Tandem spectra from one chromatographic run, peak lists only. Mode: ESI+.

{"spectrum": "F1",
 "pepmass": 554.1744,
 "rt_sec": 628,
 "peaks": [[91.056, 133], [207.025, 252], [223.062, 1000], [224.061, 260], [225.041, 897], [226.036, 106], [265.015, 135], [266.996, 217], [281.050, 266], [297.080, 276], [299.063, 325], [300.059, 312], [301.053, 173], [355.070, 558], [356.057, 165], [357.075, 95], [371.101, 954], [372.097, 274], [373.098, 252], [446.118, 111], [551.324, 117], [552.550, 117]]}

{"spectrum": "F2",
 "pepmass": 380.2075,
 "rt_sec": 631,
 "peaks": [[170.993, 114], [174.988, 326], [185.009, 116], [189.003, 321], [195.064, 105], [197.057, 107], [199.000, 239], [199.024, 171], [203.020, 212], [213.013, 228], [217.035, 134], [223.096, 139], [271.094, 105], [339.179, 606], [340.191, 182], [341.171, 100], [357.192, 1000], [359.186, 462], [360.183, 100], [378.268, 189], [378.301, 114], [380.208, 98]]}

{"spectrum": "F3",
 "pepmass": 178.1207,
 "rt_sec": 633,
 "peaks": [[119.046, 26], [135.926, 105], [137.921, 47], [153.935, 61], [178.123, 1000]]}

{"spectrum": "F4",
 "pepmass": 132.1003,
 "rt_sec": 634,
 "peaks": [[86.096, 1000], [88.005, 85], [92.947, 132], [111.021, 210], [120.949, 78], [121.962, 260], [132.099, 618]]}

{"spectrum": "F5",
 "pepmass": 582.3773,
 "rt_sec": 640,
 "peaks": [[88.041, 129], [106.050, 311], [166.050, 147], [173.020, 99], [254.202, 57], [260.059, 96], [341.298, 60], [397.325, 94], [397.368, 1000], [398.369, 373], [399.370, 65], [400.382, 52], [410.350, 62], [413.852, 60], [477.329, 170], [478.328, 89], [479.349, 51], [547.328, 62], [564.362, 336], [565.373, 159], [580.443, 91], [582.376, 762]]}

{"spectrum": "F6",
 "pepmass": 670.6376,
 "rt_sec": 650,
 "peaks": [[125.126, 105], [252.267, 88], [252.952, 101], [266.252, 95], [270.275, 84], [282.275, 307], [300.287, 122], [301.285, 95], [317.083, 145], [318.305, 95], [385.123, 91], [455.710, 91], [504.335, 81], [633.656, 91], [634.624, 182], [635.510, 81], [636.619, 162], [652.626, 385], [653.319, 81], [653.622, 358], [654.644, 125], [670.631, 1000]]}

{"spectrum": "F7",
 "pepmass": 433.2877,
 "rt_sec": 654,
 "peaks": [[149.020, 76], [157.089, 80], [184.069, 80], [186.062, 67], [188.097, 174], [188.935, 76], [194.994, 69], [198.096, 65], [201.114, 71], [215.123, 90], [216.130, 147], [231.144, 101], [347.193, 99], [348.173, 82], [361.121, 109], [375.199, 164], [389.044, 84], [390.310, 124], [393.212, 73], [402.758, 69], [417.245, 120], [433.283, 1000]]}

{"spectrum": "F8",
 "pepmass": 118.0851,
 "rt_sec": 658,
 "peaks": [[76.934, 42], [94.939, 44], [107.024, 75], [113.022, 57], [118.084, 1000]]}

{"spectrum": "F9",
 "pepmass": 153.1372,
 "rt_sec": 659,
 "peaks": [[117.961, 108], [131.008, 118], [134.964, 123], [153.139, 1000]]}

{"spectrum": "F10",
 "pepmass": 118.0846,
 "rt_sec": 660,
 "peaks": [[76.932, 31], [86.946, 34], [94.943, 100], [100.072, 51], [118.085, 1000]]}

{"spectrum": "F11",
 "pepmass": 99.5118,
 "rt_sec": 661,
 "peaks": [[83.086, 400], [88.003, 533], [91.005, 453], [97.012, 1000], [98.007, 813]]}

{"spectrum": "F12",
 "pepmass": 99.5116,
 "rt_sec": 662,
 "peaks": [[78.997, 323], [87.998, 333], [97.009, 1000], [97.511, 604], [99.510, 250]]}

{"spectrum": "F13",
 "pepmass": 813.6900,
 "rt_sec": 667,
 "peaks": [[86.096, 16], [124.998, 53], [184.072, 1000], [185.076, 39], [186.074, 12], [552.530, 25], [627.538, 12], [810.599, 93], [811.604, 36], [811.656, 36], [813.685, 308]]}

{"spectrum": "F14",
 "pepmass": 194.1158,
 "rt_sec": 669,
 "peaks": [[116.974, 47], [120.082, 85], [123.086, 62], [135.042, 192], [136.089, 62], [149.088, 70], [152.935, 62], [172.976, 67], [194.114, 1000]]}

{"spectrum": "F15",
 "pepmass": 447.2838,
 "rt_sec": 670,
 "peaks": [[97.101, 59], [98.983, 78], [123.078, 78], [149.024, 54], [155.009, 108], [168.976, 86], [169.913, 65], [175.152, 94], [187.037, 118], [188.042, 102], [188.079, 56], [199.150, 62], [219.028, 62], [230.925, 54], [264.264, 86], [271.986, 73], [299.164, 54], [391.073, 54], [424.723, 56], [427.354, 97], [445.748, 67], [447.288, 1000]]}

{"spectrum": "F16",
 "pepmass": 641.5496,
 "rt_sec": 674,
 "peaks": [[99.080, 105], [199.095, 94], [216.916, 109], [245.231, 105], [278.996, 86], [298.245, 105], [325.275, 94], [332.265, 117], [347.244, 94], [386.844, 90], [423.355, 86], [488.238, 98], [488.317, 109], [497.347, 86], [576.917, 86], [597.141, 105], [597.384, 94], [622.610, 139], [633.440, 109], [639.532, 733], [640.032, 79], [641.542, 1000]]}

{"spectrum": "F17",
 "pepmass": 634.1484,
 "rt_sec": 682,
 "peaks": [[145.093, 75], [151.039, 75], [209.000, 84], [225.040, 103], [225.061, 118], [226.042, 118], [268.999, 193], [299.061, 65], [301.056, 103], [324.984, 72], [357.071, 172], [358.075, 78], [359.075, 64], [372.095, 100], [373.101, 220], [374.095, 84], [375.101, 123], [432.096, 65], [509.457, 57], [631.190, 81], [632.522, 67], [634.150, 1000]]}

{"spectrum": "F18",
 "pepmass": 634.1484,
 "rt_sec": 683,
 "peaks": [[186.908, 99], [223.070, 109], [264.263, 179], [283.044, 119], [286.918, 93], [301.055, 93], [337.113, 136], [357.071, 285], [358.064, 119], [364.283, 93], [373.103, 195], [389.111, 93], [431.097, 122], [432.079, 99], [447.110, 165], [478.319, 116], [622.242, 116], [624.526, 106], [631.469, 119], [632.425, 139], [632.504, 99], [634.155, 1000]]}

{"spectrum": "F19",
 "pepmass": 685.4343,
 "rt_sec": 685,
 "peaks": [[90.975, 69], [101.070, 61], [142.979, 64], [163.057, 82], [184.071, 112], [213.125, 104], [226.962, 69], [228.048, 66], [296.863, 85], [324.903, 77], [336.264, 80], [355.263, 88], [359.915, 64], [490.463, 104], [504.363, 66], [535.521, 80], [559.164, 74], [564.576, 69], [599.974, 66], [604.232, 64], [674.705, 82], [685.434, 1000]]}

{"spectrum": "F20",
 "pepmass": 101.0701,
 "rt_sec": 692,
 "peaks": [[98.005, 135], [101.069, 1000]]}

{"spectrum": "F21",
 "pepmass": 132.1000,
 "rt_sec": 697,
 "peaks": [[86.097, 548], [89.001, 54], [98.007, 52], [98.982, 64], [106.010, 39], [107.011, 44], [110.024, 59], [111.018, 235], [112.017, 54], [114.052, 42], [115.920, 38], [119.955, 54], [120.023, 91], [121.967, 26], [132.100, 1000]]}

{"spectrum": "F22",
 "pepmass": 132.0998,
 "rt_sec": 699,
 "peaks": [[86.055, 69], [86.097, 793], [87.100, 124], [97.010, 160], [101.008, 91], [111.014, 76], [114.908, 47], [115.962, 127], [116.966, 76], [121.967, 196], [122.021, 102], [132.101, 1000]]}

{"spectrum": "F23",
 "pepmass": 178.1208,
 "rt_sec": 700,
 "peaks": [[110.097, 88], [126.968, 82], [137.919, 82], [150.101, 146], [153.938, 68], [178.120, 1000]]}

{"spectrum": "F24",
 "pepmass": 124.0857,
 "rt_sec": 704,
 "peaks": [[115.962, 18], [124.086, 1000]]}

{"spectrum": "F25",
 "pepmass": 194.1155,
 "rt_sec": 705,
 "peaks": [[108.060, 80], [139.019, 125], [151.075, 53], [153.114, 86], [194.114, 1000]]}

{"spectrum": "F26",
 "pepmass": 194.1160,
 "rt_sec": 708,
 "peaks": [[80.949, 76], [135.039, 310], [162.055, 36], [169.944, 46], [194.114, 1000]]}

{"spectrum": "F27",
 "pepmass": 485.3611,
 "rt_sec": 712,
 "peaks": [[86.094, 40], [97.063, 53], [184.075, 58], [196.941, 40], [219.990, 54], [269.036, 48], [308.943, 46], [313.271, 56], [314.272, 49], [318.158, 48], [345.091, 43], [377.186, 49], [385.213, 41], [396.718, 48], [435.301, 40], [437.779, 53], [452.350, 49], [463.256, 53], [466.739, 54], [473.348, 46], [483.852, 46], [485.361, 1000]]}

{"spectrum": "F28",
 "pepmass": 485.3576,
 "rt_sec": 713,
 "peaks": [[100.121, 61], [173.973, 46], [187.979, 54], [200.867, 43], [213.139, 46], [230.926, 67], [233.945, 43], [242.118, 57], [248.952, 52], [271.040, 68], [281.960, 44], [313.288, 63], [339.173, 61], [339.221, 83], [339.268, 43], [340.176, 48], [340.937, 44], [407.798, 46], [412.124, 48], [435.796, 43], [482.234, 48], [485.361, 1000]]}

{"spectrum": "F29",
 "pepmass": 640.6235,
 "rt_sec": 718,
 "peaks": [[264.269, 305], [264.332, 83], [265.271, 64], [282.272, 121], [283.271, 51], [300.287, 207], [302.840, 57], [318.299, 88], [404.220, 72], [604.625, 64], [604.884, 59], [605.613, 64], [620.498, 53], [620.591, 64], [621.600, 73], [622.614, 286], [623.616, 134], [624.607, 68], [625.486, 57], [637.437, 64], [638.405, 70], [640.628, 1000]]}

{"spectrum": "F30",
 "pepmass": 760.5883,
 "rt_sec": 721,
 "peaks": [[101.068, 20], [124.999, 37], [166.060, 20], [184.072, 1000], [185.076, 42], [186.083, 30], [195.000, 18], [216.152, 25], [293.012, 16], [306.210, 16], [645.456, 24], [693.073, 17], [695.765, 17], [756.589, 21], [757.504, 56], [757.599, 42], [758.025, 19], [758.500, 19], [758.558, 19], [758.598, 21], [759.009, 21], [760.581, 579]]}

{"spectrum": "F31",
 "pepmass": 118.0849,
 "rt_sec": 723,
 "peaks": [[94.941, 117], [118.086, 1000]]}

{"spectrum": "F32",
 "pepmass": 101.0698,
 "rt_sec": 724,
 "peaks": [[79.997, 33], [101.070, 1000]]}

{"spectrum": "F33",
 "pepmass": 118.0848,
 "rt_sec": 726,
 "peaks": [[101.051, 94], [118.084, 1000]]}

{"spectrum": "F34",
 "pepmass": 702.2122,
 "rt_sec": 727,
 "peaks": [[167.056, 127], [207.030, 110], [223.062, 452], [224.061, 128], [225.041, 273], [266.995, 126], [281.050, 164], [285.008, 179], [297.079, 194], [299.061, 371], [341.018, 133], [355.069, 726], [356.067, 368], [359.027, 307], [360.026, 217], [371.099, 1000], [372.101, 266], [373.095, 221], [429.091, 234], [430.080, 134], [445.114, 383], [446.118, 205]]}

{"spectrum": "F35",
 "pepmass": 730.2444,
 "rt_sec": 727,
 "peaks": [[176.992, 72], [184.071, 1000], [200.123, 90], [225.047, 65], [237.224, 67], [238.040, 72], [256.082, 81], [283.280, 67], [288.983, 87], [299.057, 110], [339.283, 193], [392.318, 72], [427.256, 108], [445.117, 83], [662.611, 108], [709.599, 92], [726.488, 78], [727.475, 688], [727.973, 619], [728.473, 296], [728.539, 67], [730.244, 375]]}

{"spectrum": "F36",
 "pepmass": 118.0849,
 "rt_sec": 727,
 "peaks": [[76.936, 94], [118.084, 1000]]}

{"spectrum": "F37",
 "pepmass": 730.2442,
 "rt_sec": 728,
 "peaks": [[117.912, 62], [124.997, 82], [135.081, 59], [177.113, 55], [184.071, 1000], [185.071, 64], [195.008, 59], [195.102, 55], [448.281, 68], [512.271, 57], [515.206, 55], [573.525, 59], [662.601, 66], [686.449, 70], [687.464, 59], [727.476, 758], [727.637, 62], [727.858, 57], [727.970, 453], [728.307, 68], [728.474, 338], [730.240, 215]]}

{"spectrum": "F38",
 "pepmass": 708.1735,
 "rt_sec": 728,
 "peaks": [[133.087, 76], [173.115, 61], [223.059, 134], [227.044, 61], [299.068, 67], [313.273, 65], [357.069, 81], [371.122, 78], [372.081, 71], [373.106, 183], [431.089, 80], [449.130, 67], [551.334, 76], [578.611, 63], [619.370, 65], [656.061, 65], [663.458, 128], [671.173, 63], [705.462, 165], [706.482, 103], [706.563, 105], [708.166, 1000]]}

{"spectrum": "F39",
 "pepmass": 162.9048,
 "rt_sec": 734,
 "peaks": [[117.977, 188], [118.966, 57], [119.975, 67], [120.008, 77], [146.096, 70], [148.075, 54], [162.906, 1000]]}

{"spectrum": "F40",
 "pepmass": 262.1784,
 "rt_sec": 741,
 "peaks": [[82.939, 54], [92.946, 111], [95.084, 115], [140.073, 70], [161.103, 119], [162.979, 86], [164.107, 95], [175.998, 115], [180.871, 78], [195.972, 49], [217.111, 62], [217.907, 86], [222.852, 70], [228.893, 119], [244.873, 99], [245.160, 99], [251.903, 115], [256.882, 161], [262.175, 1000]]}

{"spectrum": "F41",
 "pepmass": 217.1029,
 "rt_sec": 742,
 "peaks": [[80.946, 50], [90.978, 48], [133.929, 158], [151.940, 125], [153.941, 65], [169.059, 55], [174.939, 70], [176.922, 26], [177.101, 48], [177.939, 55], [193.048, 31], [205.997, 58], [217.101, 1000]]}

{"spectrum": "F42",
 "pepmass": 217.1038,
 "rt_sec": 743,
 "peaks": [[80.951, 133], [133.930, 48], [135.925, 60], [148.092, 70], [148.945, 101], [151.937, 75], [174.109, 87], [176.934, 46], [176.956, 65], [188.064, 75], [192.951, 56], [194.964, 31], [215.116, 41], [217.103, 1000]]}

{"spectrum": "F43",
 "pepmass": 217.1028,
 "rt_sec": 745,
 "peaks": [[80.946, 131], [92.902, 104], [147.069, 69], [149.110, 83], [151.934, 121], [174.957, 66], [176.925, 80], [189.075, 55], [192.967, 69], [194.959, 159], [217.102, 1000]]}

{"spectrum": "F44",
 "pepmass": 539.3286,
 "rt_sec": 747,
 "peaks": [[90.056, 131], [253.829, 85], [282.274, 163], [300.285, 223], [345.708, 92], [365.309, 103], [377.749, 121], [377.887, 96], [441.214, 124], [485.771, 103], [497.273, 351], [497.411, 99], [498.288, 192], [499.236, 138], [499.279, 443], [500.269, 266], [515.314, 113], [536.327, 152], [537.335, 546], [537.560, 160], [537.764, 99], [539.331, 1000]]}

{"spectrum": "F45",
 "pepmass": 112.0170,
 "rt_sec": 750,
 "peaks": [[78.998, 189], [88.004, 208], [89.003, 576], [91.052, 170], [97.010, 934], [98.007, 1000], [98.934, 170], [99.004, 255], [100.015, 812], [101.947, 292], [106.010, 594], [107.044, 123], [108.016, 406]]}

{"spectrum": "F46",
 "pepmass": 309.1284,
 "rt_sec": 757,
 "peaks": [[98.976, 40], [137.053, 109], [194.011, 72], [238.848, 72], [270.273, 112], [307.155, 159], [309.129, 1000]]}

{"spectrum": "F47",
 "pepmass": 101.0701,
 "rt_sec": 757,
 "peaks": [[98.008, 52], [101.069, 1000]]}

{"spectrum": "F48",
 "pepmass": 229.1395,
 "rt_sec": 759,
 "peaks": [[119.976, 67], [121.076, 225], [121.973, 64], [149.077, 60], [160.036, 67], [163.957, 86], [180.958, 79], [184.882, 94], [185.096, 109], [187.094, 97], [187.984, 101], [188.120, 79], [190.900, 90], [202.876, 60], [211.122, 101], [212.121, 86], [229.138, 1000]]}

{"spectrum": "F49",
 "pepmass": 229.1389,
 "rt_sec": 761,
 "peaks": [[116.948, 49], [119.954, 38], [124.083, 51], [142.987, 55], [148.082, 46], [162.006, 40], [164.916, 76], [184.884, 120], [189.089, 59], [229.140, 1000]]}

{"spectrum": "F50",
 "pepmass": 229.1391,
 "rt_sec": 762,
 "peaks": [[118.968, 57], [119.973, 57], [131.056, 54], [142.978, 85], [145.952, 73], [148.087, 170], [163.961, 60], [165.959, 41], [172.079, 63], [182.975, 76], [184.889, 259], [186.112, 101], [189.106, 88], [211.137, 107], [229.141, 1000]]}

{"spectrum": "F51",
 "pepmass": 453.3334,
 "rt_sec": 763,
 "peaks": [[115.961, 31], [117.051, 24], [133.976, 27], [146.994, 28], [155.008, 31], [163.068, 27], [187.035, 523], [188.034, 105], [204.874, 26], [222.094, 23], [267.270, 28], [295.043, 28], [340.052, 25], [344.764, 24], [352.181, 24], [363.227, 23], [389.776, 24], [407.333, 25], [411.048, 30], [430.822, 30], [442.816, 24], [453.336, 1000]]}

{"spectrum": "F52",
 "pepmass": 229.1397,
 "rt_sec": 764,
 "peaks": [[119.977, 59], [121.075, 47], [121.971, 40], [135.046, 72], [142.988, 28], [143.990, 32], [145.948, 36], [163.961, 51], [171.025, 45], [184.887, 140], [186.922, 23], [186.979, 106], [205.884, 87], [213.112, 68], [229.140, 1000]]}

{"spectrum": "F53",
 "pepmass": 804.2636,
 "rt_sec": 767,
 "peaks": [[87.039, 117], [145.082, 107], [149.131, 107], [157.034, 117], [164.009, 107], [175.131, 120], [184.071, 478], [223.062, 110], [256.159, 110], [292.302, 107], [459.967, 120], [503.300, 110], [639.554, 172], [777.566, 120], [800.581, 151], [801.567, 213], [801.638, 134], [801.675, 155], [802.561, 220], [802.663, 144], [802.725, 110], [804.263, 1000]]}

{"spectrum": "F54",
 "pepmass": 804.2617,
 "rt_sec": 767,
 "peaks": [[124.083, 115], [133.084, 94], [145.171, 105], [164.007, 126], [175.137, 161], [184.071, 185], [329.854, 98], [359.048, 108], [416.246, 101], [564.081, 105], [636.105, 105], [759.542, 154], [761.525, 129], [800.574, 119], [800.682, 105], [800.805, 101], [801.135, 126], [801.559, 150], [801.693, 143], [802.516, 168], [802.572, 217], [804.269, 1000]]}

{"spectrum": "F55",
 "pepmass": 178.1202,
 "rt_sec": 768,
 "peaks": [[116.974, 61], [123.083, 115], [135.923, 122], [149.085, 81], [153.928, 54], [161.066, 78], [178.120, 1000]]}

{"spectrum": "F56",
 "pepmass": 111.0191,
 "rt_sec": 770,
 "peaks": [[74.937, 207], [79.002, 261], [79.992, 234], [88.005, 964], [97.010, 1000], [100.011, 252], [104.056, 288], [106.017, 595], [109.020, 514], [111.019, 306]]}

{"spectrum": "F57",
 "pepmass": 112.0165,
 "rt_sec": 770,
 "peaks": [[78.998, 187], [88.004, 907], [88.058, 120], [88.122, 200], [97.009, 933], [98.007, 573], [100.009, 493], [101.010, 260], [102.955, 193], [103.934, 280], [106.010, 260], [106.996, 213], [109.018, 1000], [110.014, 473]]}

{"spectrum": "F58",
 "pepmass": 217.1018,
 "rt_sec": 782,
 "peaks": [[82.943, 137], [133.932, 291], [135.926, 107], [151.941, 188], [153.936, 124], [174.954, 269], [175.108, 90], [194.966, 98], [217.100, 1000]]}

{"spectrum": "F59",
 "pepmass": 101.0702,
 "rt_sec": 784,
 "peaks": [[98.004, 18], [101.071, 1000]]}

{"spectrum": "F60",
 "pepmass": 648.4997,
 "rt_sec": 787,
 "peaks": [[202.126, 120], [290.121, 133], [308.124, 148], [308.189, 117], [336.159, 307], [349.166, 352], [352.192, 160], [360.192, 114], [362.172, 226], [364.188, 181], [366.004, 117], [404.222, 226], [409.200, 120], [614.443, 120], [615.466, 515], [616.470, 208], [630.487, 732], [631.494, 563], [632.498, 163], [646.577, 120], [646.954, 126], [648.501, 1000]]}

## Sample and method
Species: Mus musculus
Acquired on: maXis
Sample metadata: method: reverse phase C18, ESI positive, maXis Impact HD; material: feces; strain: C57Bl/6; time: 6 months; genotype: wild type; extract: ethanol-water (9:1); antibiotics: none; treatment: normal chow diet
Title: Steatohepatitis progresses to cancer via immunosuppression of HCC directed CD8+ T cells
